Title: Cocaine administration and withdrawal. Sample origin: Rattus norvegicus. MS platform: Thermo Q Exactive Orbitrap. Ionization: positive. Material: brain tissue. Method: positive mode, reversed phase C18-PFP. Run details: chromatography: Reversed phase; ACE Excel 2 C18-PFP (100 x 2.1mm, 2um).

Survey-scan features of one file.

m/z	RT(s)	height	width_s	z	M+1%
323.6	43	1.1e5	3	-	-
282.2	43	9.6e4	2	-	-
643.6	43	9.5e4	2	-	-
514.9	43	8.4e4	2	-	-
529.8	43	8.0e4	2	1	50
131.2	43	7.9e4	3	-	-
262.2	43	5.4e4	2	-	-
242.3	43	4.4e4	2	-	-
283.9	43	4.0e4	2	-	-
666.8	43	1.4e5	2	-	-
402.9	43	1.1e5	2	1	15
374.2	43	6.1e4	7	-	-
698.7	43	6.0e4	3	-	-
494.8	43	5.6e4	2	-	-
266.2	43	5.6e4	3	-	-
958.0	43	4.1e4	2	-	-
445.9	44	1.6e5	1	1	21
195.0	44	1.3e5	5	-	-
787.5	44	7.5e4	3	1	28
134.2	44	6.4e4	4	-	-
648.7	44	5.6e4	3	1	33
699.1	44	5.0e4	2	1	53
157.2	44	4.2e4	2	-	-
896.3	44	5.0e4	3	-	-
563.4	44	4.0e4	2	-	-
503.8	44	6.4e4	2	-	-
329.1	44	4.6e4	4	-	-
442.7	45	1.4e5	2	1	20
846.9	45	8.4e4	2	1	30
477.2	45	7.7e4	2	1	25
620.1	45	6.5e4	2	1	23
580.9	45	6.2e4	2	-	-
451.3	45	5.1e4	2	-	-
382.8	45	5.0e4	2	-	-
284.9	45	4.9e4	2	-	-
472.1	45	4.4e4	2	-	-
230.3	45	1.7e5	3	-	-
126.1	45	1.2e5	2	-	-
442.9	45	8.6e4	4	1	31
662.3	45	4.6e4	1	-	-
504.4	45	6.2e4	5	-	-
863.7	45	5.8e4	2	1	35
161.1	46	1.4e5	2	-	-
238.1	46	1.3e5	4	-	-
224.1	46	4.7e4	4	-	-
279.2	46	4.2e4	4	-	-
121.2	46	4.2e4	13	-	-
266.2	46	1.4e5	4	1	11
235.2	46	1.2e5	2	1	17
219.0	46	7.1e4	4	-	-
311.1	47	7.9e4	2	-	-
596.8	47	5.2e4	2	1	34
370.0	47	4.9e4	2	-	-
277.2	47	4.7e4	4	-	-
352.9	47	8.5e4	2	1	13
775.0	47	5.5e4	2	-	-
255.0	48	1.6e5	3	-	-
508.2	48	1.3e5	2	-	-
775.6	48	1.0e5	2	1	33
526.8	48	8.1e4	2	1	30
314.9	48	6.2e4	2	1	17
248.1	48	5.6e4	5	-	-
606.7	48	5.3e4	2	-	-
491.8	48	5.0e4	2	-	-
401.1	48	4.9e4	5	-	-
428.1	48	7.0e4	2	-	-
428.8	48	1.0e5	3	-	-
678.8	49	1.4e5	2	1	34
504.0	49	1.1e5	3	-	-
564.9	49	6.5e4	4	1	27
602.8	49	6.4e4	6	1	37
171.2	49	6.2e4	3	-	-
365.3	49	5.7e4	2	-	-
276.2	49	5.5e4	2	-	-
203.1	49	1.1e5	2	-	-
325.0	49	8.4e4	3	1	31
990.7	49	6.8e4	2	1	65
486.0	49	4.7e4	3	-	-
384.0	50	6.2e4	3	-	-
306.2	50	6.4e4	2	-	-
360.1	50	4.9e4	2	-	-
607.9	50	4.2e4	2	-	-
212.2	51	9.9e4	2	-	-
189.2	51	4.8e4	2	-	-
123.1	51	1.4e5	2	-	-
196.1	52	4.6e4	3	-	-
130.2	53	9.5e4	2	-	-
351.2	53	6.5e4	2	1	35
648.8	53	1.5e5	2	1	27
129.2	53	1.2e5	2	-	-
683.2	54	1.2e5	3	-	-
764.7	54	5.4e4	3	1	51
267.2	54	1.1e5	2	1	16
249.2	54	8.6e4	3	-	-
143.2	54	5.8e4	3	-	-
212.1	55	7.2e4	2	-	-
416.8	55	1.4e5	2	1	23
136.1	55	1.1e5	2	-	-
180.1	55	5.6e4	12	-	-
257.1	56	1.0e5	2	1	29
348.2	56	7.1e4	2	1	19
141.2	56	6.0e4	2	-	-
256.1	56	5.7e4	2	-	-
666.0	57	8.7e4	2	-	-
648.8	57	8.5e4	2	-	-
247.2	57	5.8e4	2	-	-
320.2	57	4.9e4	4	-	-
261.9	57	1.1e5	4	-	-
534.1	57	7.9e4	2	1	35
207.1	57	7.7e4	2	-	-
154.1	57	7.1e4	2	-	-
234.2	57	1.2e5	2	-	-
209.2	58	4.0e4	5	-	-
724.9	59	5.0e4	3	-	-
112.2	59	4.0e4	2	-	-
311.8	59	1.0e5	2	1	21
265.1	59	5.1e4	2	-	-
212.1	59	9.4e4	2	1	19
425.0	59	4.3e4	2	1	30
157.2	60	7.2e4	2	-	-
91.2	60	5.9e4	8	-	-
233.1	60	4.6e4	3	-	-
219.2	60	8.8e4	3	1	24
182.1	60	8.0e4	5	-	-
946.1	60	6.6e4	2	1	34
837.5	61	5.6e4	2	-	-
148.2	61	1.2e5	3	-	-
164.1	61	9.5e4	4	-	-
926.8	61	5.7e4	4	1	50
838.1	61	5.3e4	3	-	-
273.9	61	4.0e4	2	-	-
217.2	62	1.5e5	2	1	19
104.2	62	9.7e4	3	-	-
188.2	62	3.9e4	3	-	-
245.1	62	9.9e4	2	-	-
856.4	62	4.0e4	4	-	-
810.9	63	1.7e5	4	1	28
641.8	63	7.8e4	2	1	22
227.5	63	5.3e4	2	1	22
256.2	64	1.6e5	2	1	25
103.2	64	6.7e4	20	-	-
542.1	64	5.1e4	2	1	33
162.1	64	4.2e4	7	-	-
168.2	64	1.5e5	3	-	-
338.8	64	1.2e5	1	1	21
324.2	64	8.2e4	3	1	22
666.2	64	6.4e4	2	-	-
203.2	65	1.5e5	2	-	-
246.3	65	7.1e4	2	-	-
332.3	65	6.7e4	2	1	30
313.8	65	5.8e4	2	1	29
882.1	65	4.5e4	5	1	42
995.8	65	5.7e4	2	-	-
292.1	65	4.1e4	2	1	27
185.1	65	1.3e5	2	-	-
352.9	65	1.0e5	1	1	24
505.7	65	5.1e4	2	1	27
261.1	65	4.4e4	2	-	-
840.1	66	7.6e4	3	-	-
839.2	66	6.2e4	2	-	-
981.1	66	6.2e4	2	1	32
925.5	66	6.0e4	2	-	-
274.9	66	5.0e4	1	-	-
933.3	66	4.2e4	1	-	-
656.0	66	8.6e4	2	-	-
327.8	66	7.1e4	1	-	-
924.6	66	5.6e4	2	-	-
671.2	66	4.9e4	3	-	-
908.4	66	3.9e4	2	1	49
107.2	67	1.4e5	1	-	-
304.7	67	1.2e5	1	1	16
212.8	67	1.1e5	2	-	-
488.5	67	9.4e4	2	1	29
656.5	67	8.1e4	2	-	-
136.2	67	7.6e4	2	-	-
701.3	67	1.2e5	1	1	28
349.9	67	9.5e4	1	1	20
196.1	67	8.1e4	2	-	-
394.9	67	7.8e4	1	-	-
533.1	67	9.4e4	2	-	-
296.8	67	5.8e4	4	1	25
702.7	67	4.0e4	3	-	-
533.8	68	1.2e5	1	-	-
990.3	68	1.5e5	1	-	-
261.2	68	1.0e5	2	-	-
227.5	68	7.0e4	7	-	-
288.9	68	6.5e4	2	-	-
262.2	68	5.3e4	4	1	22
345.6	68	4.7e4	2	-	-
286.1	68	4.7e4	3	-	-
316.9	68	4.4e4	2	-	-
454.2	68	4.4e4	6	-	-
415.7	68	4.0e4	2	-	-
123.1	68	1.7e5	2	-	-
258.1	68	1.4e5	2	-	-
273.1	68	9.5e4	2	-	-
224.1	68	7.0e4	6	-	-
215.2	68	6.9e4	2	-	-
250.2	68	5.6e4	2	-	-
360.1	68	5.6e4	2	-	-
113.2	69	4.9e4	3	-	-
88.2	70	5.0e4	5	-	-
80.3	70	5.4e4	4	-	-
428.9	72	5.0e4	2	-	-
228.2	72	5.0e4	3	-	-
670.5	72	4.4e4	2	-	-
585.6	72	4.3e4	3	-	-
576.8	72	5.6e4	2	-	-
594.2	72	4.7e4	3	1	38
670.2	72	4.2e4	3	-	-
666.4	73	1.3e5	2	-	-
667.1	73	6.1e4	3	1	61
267.3	73	4.4e4	2	-	-
756.6	73	1.5e5	4	-	-
675.1	73	1.0e5	2	-	-
372.1	73	4.5e4	2	-	-
685.1	73	4.0e4	1	1	62
648.9	73	1.1e5	2	1	54
236.0	73	5.1e4	3	-	-
765.6	73	4.6e4	2	1	69
211.1	73	4.3e4	3	-	-
247.2	73	4.1e4	4	-	-
144.3	73	4.1e4	3	-	-
460.0	74	1.1e5	1	1	33
729.8	74	9.6e4	3	1	33
730.5	74	4.8e4	3	1	39
175.2	74	4.6e4	3	-	-
811.0	74	1.3e5	2	1	35
258.1	74	1.2e5	3	-	-
977.7	74	5.2e4	3	1	76
406.2	74	5.2e4	2	-	-
892.1	75	6.4e4	2	-	-
432.6	75	6.4e4	1	-	-
325.0	75	4.1e4	4	-	-
304.2	75	4.0e4	3	-	-
918.3	75	1.4e5	2	1	37
360.2	75	9.5e4	2	-	-
965.8	75	9.4e4	2	1	34
893.1	75	9.0e4	2	-	-
974.8	75	6.7e4	2	-	-
904.4	75	6.6e4	3	1	81
972.9	75	6.5e4	6	-	-
885.3	75	5.3e4	3	-	-
884.5	75	5.2e4	3	-	-
892.4	75	5.1e4	4	-	-
147.1	76	1.6e5	3	-	-
990.8	76	1.6e5	2	1	44
999.3	76	8.5e4	2	-	-
146.2	76	7.9e4	14	-	-
986.6	76	7.6e4	1	1	29
127.2	76	7.1e4	13	-	-
129.2	76	5.8e4	3	-	-
478.2	76	1.3e5	2	1	18
281.9	76	9.0e4	2	-	-
348.2	76	1.5e5	2	1	21
161.4	76	6.5e4	3	-	-
177.2	76	6.4e4	2	-	-
205.2	76	5.3e4	5	-	-
240.5	77	1.2e5	1	-	-
253.2	77	6.8e4	2	-	-
352.9	77	5.7e4	2	-	-
269.2	77	5.0e4	3	-	-
376.2	77	4.4e4	2	-	-
386.1	77	4.4e4	2	-	-
132.2	77	4.3e4	4	-	-
279.4	77	1.1e5	9	-	-
208.1	77	7.7e4	2	-	-
352.6	77	6.7e4	3	-	-
152.3	77	5.7e4	4	-	-
464.8	77	5.4e4	2	1	33
217.1	77	4.4e4	7	-	-
284.8	77	4.2e4	2	-	-
288.8	78	1.3e5	2	1	16
148.1	78	7.5e4	4	-	-
303.3	78	4.3e4	2	-	-
282.1	78	4.7e4	2	-	-
283.2	78	4.0e4	2	-	-
190.1	79	1.4e5	2	-	-
193.2	79	5.7e4	3	-	-
157.2	79	5.4e4	1	-	-
189.3	79	4.6e4	2	-	-
113.2	79	6.7e4	2	-	-
428.3	79	6.3e4	3	-	-
370.9	79	1.0e5	2	-	-
240.2	79	7.7e4	2	-	-
669.8	79	6.7e4	2	-	-
238.1	80	1.4e5	2	-	-
429.1	80	1.2e5	3	-	-
367.0	80	7.1e4	2	-	-
362.9	80	6.6e4	1	-	-
299.1	80	4.4e4	2	-	-
205.2	80	5.7e4	3	-	-
261.3	80	4.4e4	3	-	-
206.3	81	1.6e5	2	1	10
344.1	81	7.2e4	3	1	28
400.1	81	6.3e4	3	-	-
278.1	81	9.6e4	2	-	-
255.3	81	9.6e4	2	-	-
220.8	81	8.1e4	2	-	-
425.1	81	7.5e4	4	-	-
579.3	81	4.7e4	2	1	37
530.2	82	5.5e4	2	1	24
232.1	82	5.0e4	2	-	-
101.2	82	4.7e4	2	-	-
150.9	82	1.6e5	2	-	-
280.2	82	1.4e5	2	-	-
383.1	82	8.5e4	2	1	28
293.7	82	7.9e4	2	-	-
236.1	82	6.2e4	2	-	-
482.5	82	5.9e4	2	1	48
247.2	82	5.5e4	2	-	-
353.3	82	4.5e4	2	-	-
189.2	82	4.2e4	2	-	-
382.0	82	4.0e4	2	-	-
258.0	83	1.2e5	1	-	-
180.2	83	7.7e4	6	-	-
218.1	83	7.1e4	1	-	-
401.9	83	6.9e4	1	-	-
322.9	83	5.5e4	2	1	35
281.2	83	4.6e4	3	-	-
201.2	83	4.4e4	15	-	-
253.2	83	4.3e4	2	-	-
287.3	83	6.8e4	3	-	-
593.5	83	5.1e4	2	1	16
319.2	83	4.5e4	4	-	-
357.2	83	1.5e5	2	1	18
335.1	83	7.4e4	3	-	-
365.0	83	4.6e4	2	-	-
259.1	84	1.1e5	2	-	-
305.1	84	9.1e4	3	1	29
230.3	84	6.7e4	2	1	25
346.1	84	5.3e4	2	-	-
367.7	84	4.6e4	5	-	-
260.2	84	7.0e4	2	-	-
208.1	84	5.5e4	2	-	-
430.1	85	6.5e4	2	1	21
359.9	85	5.1e4	2	-	-
343.1	85	5.0e4	2	-	-
364.1	85	4.4e4	6	-	-
152.1	85	1.3e5	2	-	-
175.2	85	6.8e4	2	-	-
339.4	85	5.8e4	2	-	-
190.2	85	5.1e4	2	-	-
219.2	85	4.7e4	2	-	-
176.2	86	4.7e4	2	-	-
420.1	86	4.3e4	1	1	27
268.1	86	1.6e5	2	-	-
423.8	86	9.7e4	3	-	-
501.1	86	1.7e5	2	1	19
503.1	86	1.7e5	2	1	41
943.6	87	1.5e5	2	-	-
700.0	87	1.2e5	3	1	21
406.8	87	8.5e4	4	-	-
172.6	87	4.7e4	1	-	-
333.8	87	8.9e4	2	-	-
237.1	87	7.0e4	2	-	-
203.1	87	5.4e4	2	-	-
275.3	87	5.0e4	3	-	-
334.9	87	4.2e4	2	-	-
389.8	87	7.3e4	2	1	33
288.2	88	1.2e5	2	1	33
486.9	88	6.3e4	1	-	-
352.2	88	4.7e4	1	1	38
593.1	88	4.1e4	1	-	-
819.3	89	1.6e5	1	-	-
566.8	89	1.1e5	1	1	24
152.2	89	9.0e4	1	-	-
413.0	89	4.0e4	1	-	-
138.2	89	1.0e5	2	-	-
329.0	89	8.8e4	2	-	-
176.2	89	7.6e4	2	-	-
698.8	89	1.4e5	1	-	-
431.2	89	8.0e4	3	-	-
89.3	90	1.6e5	2	-	-
195.0	90	1.1e5	2	-	-
564.6	90	9.2e4	1	-	-
194.3	90	4.2e4	3	-	-
667.1	90	4.0e4	4	1	40
561.7	90	1.1e5	2	1	26
522.2	91	4.4e4	2	1	46
375.1	91	1.4e5	2	1	21
379.9	91	1.3e5	3	-	-
510.1	91	8.2e4	2	1	20
257.1	91	6.6e4	2	-	-
255.5	91	6.5e4	3	-	-
391.1	91	4.3e4	3	-	-
404.5	92	5.5e4	2	-	-
397.2	92	5.2e4	2	1	28
277.0	92	4.0e4	2	-	-
372.2	92	4.9e4	2	-	-
281.2	93	9.4e4	2	1	24
467.6	93	1.1e5	1	-	-
140.2	93	9.2e4	2	-	-
253.0	93	1.4e5	2	1	24
340.2	93	5.1e4	2	-	-
318.2	93	4.1e4	3	-	-
271.1	94	8.8e4	2	-	-
237.2	94	9.7e4	2	1	18
127.2	94	5.8e4	20	-	-
212.0	95	1.6e5	2	-	-
